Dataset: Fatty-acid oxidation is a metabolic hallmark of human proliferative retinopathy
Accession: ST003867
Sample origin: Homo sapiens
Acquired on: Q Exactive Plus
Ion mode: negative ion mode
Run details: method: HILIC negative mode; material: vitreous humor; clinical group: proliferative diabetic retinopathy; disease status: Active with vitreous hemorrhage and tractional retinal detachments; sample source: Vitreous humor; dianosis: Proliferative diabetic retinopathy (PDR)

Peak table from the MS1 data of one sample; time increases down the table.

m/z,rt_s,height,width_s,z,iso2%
119.017,20,5.2e5,1,-,-
101.036,21,1.6e5,2,-,-
84.020,21,1.5e5,1,-,-
214.082,21,5.4e5,43,-,-
274.060,21,3.7e5,10,-,-
148.989,21,3.1e5,15,-,-
75.009,21,1.8e5,7,-,-
283.264,21,4.8e5,29,1,-
141.001,21,1.8e5,3,-,-
256.236,21,1.4e5,7,-,-
96.977,21,1.4e5,5,-,-
91.985,21,1.3e5,1,-,-
113.022,22,5.6e5,3,-,-
163.113,22,2.3e5,37,-,-
78.967,22,1.3e5,2,-,-
176.984,22,6.8e5,33,-,-
134.973,22,2.3e5,3,-,-
194.940,22,2.1e5,17,-,-
215.074,22,6.5e5,50,-,-
142.020,22,5.1e5,2,-,-
117.001,22,2.1e5,27,-,-
109.996,22,5.3e5,7,-,-
175.050,23,2.4e5,4,-,-
116.929,23,2.1e5,3,-,-
110.000,23,1.4e5,13,-,-
125.009,23,1.3e5,5,-,-
119.017,23,1.0e6,6,-,-
110.993,23,3.6e5,7,-,-
116.072,23,1.6e5,4,-,-
212.067,23,9.0e5,17,-,-
175.037,23,2.4e5,5,-,-
100.934,24,9.6e5,4,-,-
212.086,24,9.2e5,36,-,-
175.050,24,2.8e5,9,-,-
89.024,24,1.1e6,4,-,-
157.123,25,4.5e5,63,-,-
209.074,25,1.6e5,5,-,-
212.059,25,1.6e5,5,-,-
115.921,25,1.3e5,9,-,-
89.024,25,1.2e6,1,-,-
96.009,25,1.8e5,14,-,-
215.005,25,2.8e5,45,-,-
77.970,25,2.2e5,33,-,-
299.063,25,7.7e5,46,-,-
89.024,26,1.3e6,1,-,-
141.001,26,1.7e5,3,-,-
100.934,26,1.1e6,2,-,-
212.055,27,1.5e5,8,-,-
89.024,27,1.3e6,2,-,-
212.061,27,3.3e5,6,-,-
156.944,27,2.6e5,49,-,-
141.001,28,2.0e5,3,-,-
214.079,28,3.7e5,13,1,-
100.934,29,9.1e5,3,-,-
312.987,29,1.9e5,40,-,-
198.966,30,2.8e5,41,-,-
182.979,30,2.5e5,44,-,-
119.017,30,9.6e5,2,-,-
212.065,30,9.3e5,95,-,-
170.960,30,2.0e5,32,-,-
211.010,30,2.0e5,45,-,-
146.966,31,7.7e5,17,-,-
142.020,31,5.6e5,13,-,-
247.062,31,2.1e5,46,-,-
177.040,31,1.4e6,29,-,-
173.958,31,1.0e6,57,1,-
188.977,31,2.1e5,42,-,-
124.012,31,1.5e5,36,-,-
78.967,31,1.4e5,6,-,-
141.001,31,1.9e5,16,-,-
155.947,32,3.9e5,29,-,-
113.022,32,6.2e5,2,-,-
286.046,32,1.7e5,13,-,-
100.934,32,1.0e6,3,-,-
212.061,32,2.8e5,1,-,-
221.085,34,1.7e5,5,-,-
267.091,35,1.9e5,49,-,-
188.971,35,8.0e5,51,-,-
130.944,35,4.8e5,21,-,-
105.989,35,2.1e5,16,-,-
119.017,35,9.7e5,4,-,-
100.934,36,9.2e5,1,-,-
175.050,36,2.9e5,27,-,-
155.002,36,3.9e5,30,-,-
110.993,37,3.2e5,4,-,-
116.072,37,2.1e5,17,-,-
142.020,38,5.7e5,3,-,-
100.934,38,1.1e6,2,-,-
217.030,38,1.5e5,36,-,-
212.083,38,8.9e5,34,-,-
95.980,38,2.0e5,24,-,-
289.073,38,1.6e5,13,-,-
127.001,39,4.7e5,28,-,-
100.934,39,9.5e5,2,-,-
89.024,39,1.6e6,10,-,-
199.171,41,1.3e5,25,-,-
246.940,41,7.3e5,40,-,-
212.061,41,3.2e5,11,-,-
254.961,41,3.0e5,41,-,-
100.934,42,1.0e6,3,-,-
96.977,42,1.4e5,16,-,-
257.070,43,1.6e5,25,-,-
89.024,44,1.5e6,1,-,-
100.934,45,9.6e5,2,-,-
267.036,45,7.4e5,51,-,-
89.024,45,1.5e6,2,-,-
253.021,45,1.1e6,55,-,-
257.046,45,3.8e5,52,-,-
110.993,46,3.3e5,9,-,-
141.001,47,1.8e5,8,-,-
187.973,47,1.2e6,51,-,-
169.963,47,2.8e5,44,-,-
287.044,47,1.6e5,46,-,-
174.955,47,6.9e5,56,-,-
208.935,47,2.4e5,37,-,-
232.925,47,9.3e5,40,-,-
78.967,47,1.4e5,8,-,-
196.994,48,2.5e5,47,-,-
142.020,49,6.1e5,14,-,-
148.989,49,2.3e5,14,-,-
212.061,50,3.3e5,10,-,-
233.924,50,1.5e5,21,-,-
260.956,50,2.7e5,40,-,-
175.035,50,2.5e5,8,-,-
190.999,50,2.1e5,41,-,-
100.934,50,1.0e6,4,-,-
345.014,50,2.6e5,43,-,-
89.024,51,1.5e6,4,-,-
232.979,51,2.8e5,55,-,-
246.995,51,2.1e5,46,-,-
187.977,51,1.6e5,45,-,-
100.934,52,9.8e5,4,-,-
142.020,52,6.2e5,9,-,-
330.998,52,2.2e5,39,-,-
155.947,53,4.0e5,22,-,-
212.089,53,4.1e5,42,-,-
225.080,55,2.1e5,51,-,-
141.001,55,1.6e5,5,-,-
201.989,56,3.7e5,49,-,-
91.022,56,2.7e5,5,-,-
313.079,56,3.8e5,5,1,-
695.316,56,2.6e5,3,1,-
165.041,57,8.1e5,4,-,-
116.972,57,1.4e5,3,-,-
110.993,57,3.4e5,8,-,-
176.976,57,2.1e5,4,-,-
130.944,57,4.3e5,19,-,-
223.028,57,3.5e5,12,-,-
239.060,57,9.1e5,6,-,-
77.970,57,1.6e5,5,-,-
89.024,58,1.6e6,7,-,-
100.934,58,1.2e6,4,-,-
212.086,58,7.5e5,22,-,-
202.986,58,2.8e5,47,-,-
176.984,58,6.5e5,34,-,-
233.047,58,2.4e5,45,-,-
190.992,58,1.6e5,20,-,-
163.113,58,2.0e5,13,-,-
85.027,58,1.5e5,41,-,-
110.993,59,3.1e5,1,-,-
141.001,59,1.6e5,1,-,-
367.213,59,2.5e5,3,1,-
297.047,60,2.0e5,5,-,-
99.045,61,1.2e6,2,-,-
97.066,61,3.1e5,12,-,-
357.192,61,2.1e5,10,-,-
415.234,61,1.7e5,5,-,-
431.229,61,1.5e5,4,-,-
371.172,61,1.5e5,10,-,-
205.160,61,2.8e5,54,-,-
137.061,61,2.2e5,12,-,-
327.182,61,1.8e5,11,-,-
212.058,61,1.6e5,4,-,-
225.113,61,1.5e5,9,-,-
313.166,61,1.4e5,6,-,-
157.033,61,2.2e5,53,-,-
204.139,61,1.8e5,6,-,-
119.017,62,1.0e6,19,-,-
208.069,62,7.6e5,59,-,-
139.077,62,2.6e5,12,-,-
387.203,62,2.0e5,11,-,-
383.120,62,1.9e5,8,-,-
257.139,62,1.6e5,11,-,-
153.092,62,1.4e5,9,-,-
111.045,62,2.8e5,12,-,-
309.171,62,2.6e5,13,-,-
285.134,62,2.2e5,10,-,-
313.130,62,1.8e5,10,-,-
315.181,62,1.7e5,4,-,-
255.124,62,1.6e5,11,-,-
71.014,62,1.4e5,7,-,-
178.044,62,1.4e5,14,-,-
253.075,62,2.2e5,18,-,-
285.101,62,1.5e6,53,1,-
365.110,62,2.8e5,29,-,-
205.054,62,2.7e5,17,-,-
299.117,63,5.2e5,54,1,-
527.345,63,4.8e5,9,1,-
317.161,63,3.5e5,11,-,-
174.059,63,2.5e5,10,-,-
169.018,63,2.3e5,60,-,-
291.102,63,1.7e5,8,-,-
334.144,63,1.5e5,8,-,-
271.085,63,8.0e5,54,1,-
142.020,63,6.4e5,12,-,-
271.119,63,5.0e5,11,-,-
329.161,63,4.4e5,10,-,-
487.306,63,2.7e5,12,1,36
293.176,63,2.5e5,12,-,-
511.350,63,2.4e5,7,1,-
373.187,63,2.2e5,11,-,-
331.177,63,2.0e5,10,-,-
202.054,63,1.9e5,12,-,-
397.136,63,1.6e5,6,-,-
525.343,63,1.3e5,3,-,-
510.312,63,1.6e6,9,1,-
473.219,63,7.5e5,11,-,-
185.082,63,5.6e5,11,-,-
416.270,63,3.3e5,13,1,-
331.140,63,2.1e5,8,-,-
301.130,63,2.0e5,10,-,-
221.155,63,2.0e5,8,-,-
195.103,63,1.8e5,8,-,-
167.072,63,1.8e5,11,-,-
224.129,63,1.3e5,3,-,-
351.094,64,3.8e5,49,-,-
212.061,64,2.8e5,5,-,-
243.124,64,1.8e5,8,-,-
343.140,64,1.5e5,10,-,-
210.114,64,4.5e5,11,-,-
143.071,64,1.8e5,10,-,-
270.135,64,1.6e5,8,-,-
267.124,64,1.6e5,6,-,-
459.312,64,1.4e5,8,-,-
99.045,64,1.2e6,4,-,-
241.108,64,3.3e5,11,-,-
239.092,64,2.3e5,11,-,-
169.087,64,2.1e5,10,-,-
181.010,64,1.7e5,3,-,-
151.076,64,1.5e5,6,-,-
199.098,64,1.5e5,8,-,-
385.178,64,1.4e5,4,-,-
143.021,64,1.4e5,19,-,-
89.024,64,1.6e6,2,-,-
155.072,64,7.9e5,11,-,-
113.061,64,7.2e5,12,-,-
194.057,64,3.8e5,44,-,-
257.103,64,3.4e5,11,-,-
211.065,64,3.0e5,27,-,-
474.222,64,2.9e5,10,-,-
299.150,64,2.4e5,11,-,-
192.070,64,2.4e5,15,-,-
253.108,64,1.9e5,11,-,-
301.166,64,1.7e5,9,-,-
343.177,64,1.7e5,9,-,-
239.129,64,1.6e5,10,-,-
113.022,65,7.5e5,23,-,-
271.166,65,6.8e5,8,1,-
215.093,65,2.5e5,10,-,-
195.051,65,2.2e5,14,-,-
445.199,65,2.1e5,6,-,-
159.066,65,1.9e5,6,-,-
359.172,65,1.9e5,8,-,-
245.093,65,1.8e5,9,-,-
229.108,65,1.5e5,11,-,-
273.134,65,3.1e5,11,-,-
345.156,65,2.5e5,11,-,-
259.155,65,2.4e5,10,-,-
315.145,65,2.3e5,12,-,-
262.231,65,1.6e5,14,-,-
494.302,65,2.0e5,6,-,-
201.026,65,1.4e5,11,-,-
211.098,65,1.4e5,8,-,-
160.912,66,2.9e5,69,-,-
220.065,66,1.9e5,20,-,-
333.192,66,1.8e5,7,-,-
99.006,66,4.5e5,58,-,-
201.113,66,2.1e5,9,-,-
89.024,66,1.7e6,2,-,-
275.150,66,5.1e5,11,-,-
175.037,66,3.2e5,3,-,-
283.119,66,1.7e5,8,-,-
267.114,66,1.4e6,10,-,-
217.003,66,4.1e5,14,-,-
333.156,66,1.5e5,8,-,-
129.019,67,8.3e5,1,-,-
153.056,67,1.6e5,11,-,-
245.103,67,1.6e5,9,-,-
229.058,67,2.0e5,10,-,-
259.119,67,1.7e5,9,-,-
201.077,68,5.7e5,11,-,-
243.087,68,1.6e5,3,-,-
287.188,68,1.5e5,1,-,-
268.117,68,3.0e5,9,-,-
375.203,68,1.5e5,10,-,-
145.014,68,1.5e6,2,-,-
433.297,68,4.0e5,13,1,-
227.093,68,1.4e5,5,-,-
146.025,69,6.2e5,11,-,-
407.281,69,2.5e5,14,-,-
130.064,69,3.2e5,2,-,-
116.072,69,2.4e5,23,-,-
233.103,69,1.8e5,7,-,-
127.051,69,1.7e5,11,-,-
231.087,69,1.6e5,6,-,-
390.255,69,1.6e5,11,-,-
291.145,69,1.5e5,6,-,-
87.009,69,5.4e5,15,-,-
178.087,69,2.1e5,17,-,-
261.138,70,3.4e5,11,-,-
129.056,70,2.2e5,16,-,-
511.329,70,2.0e5,5,-,-
156.067,70,1.4e5,5,-,-
155.002,70,4.8e5,34,-,-
170.082,70,2.3e5,10,-,-
289.129,70,1.8e5,9,-,-
297.135,70,1.7e5,9,-,-
263.150,70,1.5e5,1,-,-
211.084,70,6.1e5,10,-,-
199.109,70,5.2e5,9,-,-
217.108,70,5.1e5,12,1,-
83.014,70,4.7e5,3,-,-
287.114,70,3.8e5,11,-,-
130.064,70,3.7e5,1,-,-
514.324,70,3.2e5,11,-,-
175.036,70,3.0e5,6,-,-
194.053,70,3.0e5,15,-,-
97.029,70,2.1e5,11,-,-
136.040,70,1.5e5,10,-,-
180.067,70,1.9e5,7,-,-
226.158,70,1.9e5,5,-,-
111.082,70,1.4e5,4,-,-
152.072,71,2.0e5,9,-,-
127.040,71,3.3e5,15,-,-
242.176,71,2.3e5,28,-,-
113.036,71,1.7e5,8,-,-
96.977,71,1.7e5,6,-,-
217.072,71,1.5e5,2,-,-
162.056,71,1.4e5,11,-,-
100.934,71,1.2e6,13,-,-
249.038,71,3.2e5,43,-,-
175.036,71,2.7e5,13,-,-
113.055,71,6.4e5,2,-,-
83.014,71,6.1e5,3,-,-
197.068,71,4.5e5,11,-,-
211.073,71,2.0e5,10,-,-
212.062,72,2.7e5,9,-,-
142.999,72,3.4e5,5,-,-
203.129,73,2.1e5,11,-,-
71.014,73,7.8e5,5,-,-
73.029,73,3.3e5,10,-,-
101.025,73,1.4e6,1,-,-
147.030,73,5.5e5,5,-,-
139.026,73,4.2e5,4,-,-
87.045,73,1.5e5,14,-,-
78.967,73,1.5e5,6,-,-
75.009,74,1.4e6,5,-,-
71.014,74,8.6e5,1,-,-
128.047,74,1.9e5,6,-,-
247.041,74,7.3e5,62,-,-
86.000,74,5.6e5,58,-,-
130.944,74,5.3e5,39,-,-
142.999,74,5.1e5,3,-,-
144.030,74,2.4e5,9,-,-
204.971,74,1.5e5,2,-,-
83.014,75,7.5e5,2,-,-
453.157,75,5.3e5,8,-,-
148.041,75,4.5e5,10,-,-
133.051,75,2.8e5,12,-,-
175.061,75,2.6e5,9,-,-
112.048,75,2.3e5,3,-,-
96.977,75,1.9e5,3,-,-
172.056,75,1.4e5,6,-,-
111.009,75,1.7e6,8,1,-
115.004,75,6.8e5,7,-,-
107.038,75,4.7e5,9,-,-
166.051,75,2.9e5,14,-,-
117.019,75,2.5e5,11,-,-
175.051,75,2.1e5,6,-,-
154.051,75,1.5e5,7,-,-
112.015,75,7.8e5,9,-,-
233.030,75,3.1e5,14,-,-
112.047,75,2.1e5,3,-,-
322.297,75,1.7e5,9,-,-
161.008,75,1.4e5,6,-,-
139.026,75,4.5e5,3,-,-
100.012,75,1.6e5,7,-,-
173.009,76,1.4e6,13,-,-
125.036,76,5.7e5,24,-,-
206.039,76,4.9e5,12,1,-
96.977,76,2.2e5,1,-,-
100.934,76,1.2e6,2,-,-
83.014,76,8.3e5,1,-,-
115.004,76,7.1e5,5,-,-
148.989,76,1.6e5,9,-,-
241.012,76,3.1e5,8,-,-
454.160,76,1.4e5,4,-,-
142.999,77,4.7e5,2,-,-
150.061,77,3.7e5,9,-,-
282.058,77,1.4e5,1,-,-
